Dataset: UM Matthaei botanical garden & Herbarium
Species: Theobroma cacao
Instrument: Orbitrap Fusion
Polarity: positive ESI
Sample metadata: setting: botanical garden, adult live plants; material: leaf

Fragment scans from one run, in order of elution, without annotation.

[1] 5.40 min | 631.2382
strong (>30%): 631.2358
medium (5-30%): 409.1106 391.0967 263.1254
weak (<5%): 523.0349 425.1812 256.9894 207.0641 164.0251 62.9674 58.9056 55.0460

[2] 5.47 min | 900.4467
strong (>30%): 509.2746 299.1486 211.1327
medium (5-30%): 491.2635 285.1698 267.1590 225.1119 193.1222

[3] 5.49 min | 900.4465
strong (>30%): 509.2747 299.1491 211.1330
medium (5-30%): 653.3198 491.2651 285.1708 267.1595 225.1115 193.1222 175.1128
weak (<5%): 227.1278

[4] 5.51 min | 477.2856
strong (>30%): 477.2892 459.2743 385.2373 367.2271 267.1592 193.1224 81.0340
medium (5-30%): 403.2478 357.2415 349.2162 273.1485 233.1545 211.1320 189.1123 175.1119 147.1167 125.0963 83.0862

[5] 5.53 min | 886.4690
strong (>30%): 477.2848 459.2741 267.1590
medium (5-30%): 527.2856 509.2731 441.2629 433.2570 385.2369 367.2267 285.1702 211.1329 193.1224
weak (<5%): 301.1655 227.1286 81.0342

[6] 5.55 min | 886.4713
strong (>30%): 477.2843 459.2732 267.1588
medium (5-30%): 623.8152 603.4755 598.8607 527.2877 509.2724 441.2603 433.2591 385.2364 317.1606 301.1645 285.1667 283.1520 229.1431 211.1330 193.1220

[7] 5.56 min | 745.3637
strong (>30%): 745.3611
medium (5-30%): 713.3362 517.2224 485.2004 469.2038
weak (<5%): 685.3355 230.0570 187.1316 90.9457

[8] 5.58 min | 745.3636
strong (>30%): 745.3617
medium (5-30%): 713.3365 517.2238 485.1994 469.2046
weak (<5%): 466.8210 151.0691 132.1363 125.0737 60.0017

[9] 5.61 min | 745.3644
strong (>30%): 745.3613
medium (5-30%): 713.3332 517.2305 485.2010 469.2047
weak (<5%): 638.5430 270.9144 269.8144 206.8968 134.8991 97.0444 93.8657

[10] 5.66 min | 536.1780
strong (>30%): 411.0938 163.0389
medium (5-30%): 440.2123 334.1568 181.0493 127.0389 126.1545 117.1178 109.0291 86.0993 63.0154

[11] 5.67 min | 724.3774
strong (>30%): 509.2733 299.1493 285.1694 211.1330
medium (5-30%): 674.2167 511.1032 491.2637 403.0533 269.1505 267.1591 193.1223 145.9010 130.0589 120.9342 109.1012 71.9417 64.9385 59.0529

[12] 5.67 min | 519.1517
strong (>30%): 163.0389
medium (5-30%): 493.9155 411.0937 309.0119 127.0393 109.0294 91.0551 80.9348 80.0316

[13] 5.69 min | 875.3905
strong (>30%): 875.3881
medium (5-30%): 773.3604 731.3185 703.2811 690.2697 647.2520 631.2565 605.2418 557.2205 547.2399 527.2123 463.1418 433.2559 405.1363 363.0900 347.0954
weak (<5%): 857.3737 535.1642

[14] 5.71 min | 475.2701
strong (>30%): 475.2657
medium (5-30%): 457.2586 401.2297 387.1816 383.2223 365.2107 247.1325 227.1273 193.1223 181.1230 163.1116 157.1012 147.1170 135.1171 125.0964 107.0494 95.0858 81.0340

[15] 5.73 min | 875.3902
strong (>30%): 875.3882 631.2572
medium (5-30%): 857.3814 793.8190 647.2496 468.2169 437.6973 363.0909 347.0961 313.0215 268.2917

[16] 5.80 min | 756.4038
strong (>30%): 184.0734
medium (5-30%): 527.2836 509.2775 317.1590 301.1624 285.1693 267.1588 227.1290 211.1331 209.1176 199.1327 193.1225
weak (<5%): 283.1527 229.1441

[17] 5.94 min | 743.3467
strong (>30%): 743.3445 711.3177
medium (5-30%): 655.3314 493.4254 483.1873 469.2049 449.0403 295.7481 263.7139
weak (<5%): 105.9911 64.9868 58.9402

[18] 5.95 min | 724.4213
strong (>30%): 477.2843 459.2740 267.1589
medium (5-30%): 527.2851 509.2767 433.2607 385.2388 367.2279 301.1636 285.1707 283.1549 229.1437 227.1276 211.1325 193.1221
weak (<5%): 441.2617 415.2589 163.1114

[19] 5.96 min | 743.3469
strong (>30%): 743.3449 711.3187
medium (5-30%): 528.0164 483.1836 469.2054 233.0356 69.0881

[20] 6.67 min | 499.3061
strong (>30%): 499.3117 481.2968 453.3001 435.2904
medium (5-30%): 471.3038 463.2848 417.2789 329.8109 233.1535 187.1479 138.0800

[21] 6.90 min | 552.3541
strong (>30%): 184.0733
medium (5-30%): 552.3589 489.3174 453.2981
weak (<5%): 471.3141

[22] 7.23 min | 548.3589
strong (>30%): 503.3005 485.2904
medium (5-30%): 548.3588 467.2819 449.2700 441.3017 219.1392
weak (<5%): 442.2359 371.2238

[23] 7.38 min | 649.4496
strong (>30%): 253.1407 223.1301 207.0988 193.1196 177.0883
medium (5-30%): 369.2243 299.1835 269.1725 131.1070
weak (<5%): 59.0499

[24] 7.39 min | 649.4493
strong (>30%): 253.1406 223.1300 207.0989 193.1197 177.0883
medium (5-30%): 299.1826 283.1511 269.1722
weak (<5%): 369.2251 131.1069 59.0498

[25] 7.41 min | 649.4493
strong (>30%): 253.1406 223.1302 207.0990 193.1197 177.0883
medium (5-30%): 299.1820 269.1717
weak (<5%): 369.2253 131.1070

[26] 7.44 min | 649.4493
strong (>30%): 253.1407 223.1302 207.0988 193.1196 177.0883
medium (5-30%): 369.2245 299.1826 269.1716 131.1066
weak (<5%): 59.0499

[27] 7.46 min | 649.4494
strong (>30%): 253.1407 223.1301 207.0989 193.1197 177.0883
medium (5-30%): 369.2216 299.1829 269.1728 59.0498
weak (<5%): 283.1515 131.1068

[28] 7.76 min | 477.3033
strong (>30%): 283.1513 207.0989 177.0883
medium (5-30%): 329.1930 253.1407
weak (<5%): 223.1301

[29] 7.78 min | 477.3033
strong (>30%): 283.1513 207.0990 177.0884
medium (5-30%): 329.1935 253.1405
weak (<5%): 223.1305

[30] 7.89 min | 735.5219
strong (>30%): 223.1302 193.1197 177.0884
medium (5-30%): 269.1718 253.1407 207.0991 184.0735 131.1069 59.0499
weak (<5%): 239.1622

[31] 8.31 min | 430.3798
strong (>30%): 430.3801 165.0910
medium (5-30%): 205.1226 166.0944 164.0832

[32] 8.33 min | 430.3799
strong (>30%): 430.3802 165.0911
medium (5-30%): 205.1225 166.0943 164.0833
weak (<5%): 163.1119

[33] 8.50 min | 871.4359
strong (>30%): 593.2764 592.2682 533.2551
medium (5-30%): 871.4406 633.2042 615.1910 611.2177 407.1875 372.9889 354.9776 335.2573 333.1506 313.2738 298.9516

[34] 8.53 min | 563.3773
strong (>30%): 253.1406 223.1302 207.0990 177.0883
medium (5-30%): 329.1925 299.1832 283.1512 193.1198
weak (<5%): 369.2253

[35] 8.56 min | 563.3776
strong (>30%): 253.1407 223.1304 207.0989 177.0882
medium (5-30%): 503.0086 430.8841 369.2271 336.7434 336.7055 329.1936 283.1514 193.1195 82.8867
weak (<5%): 93.8760
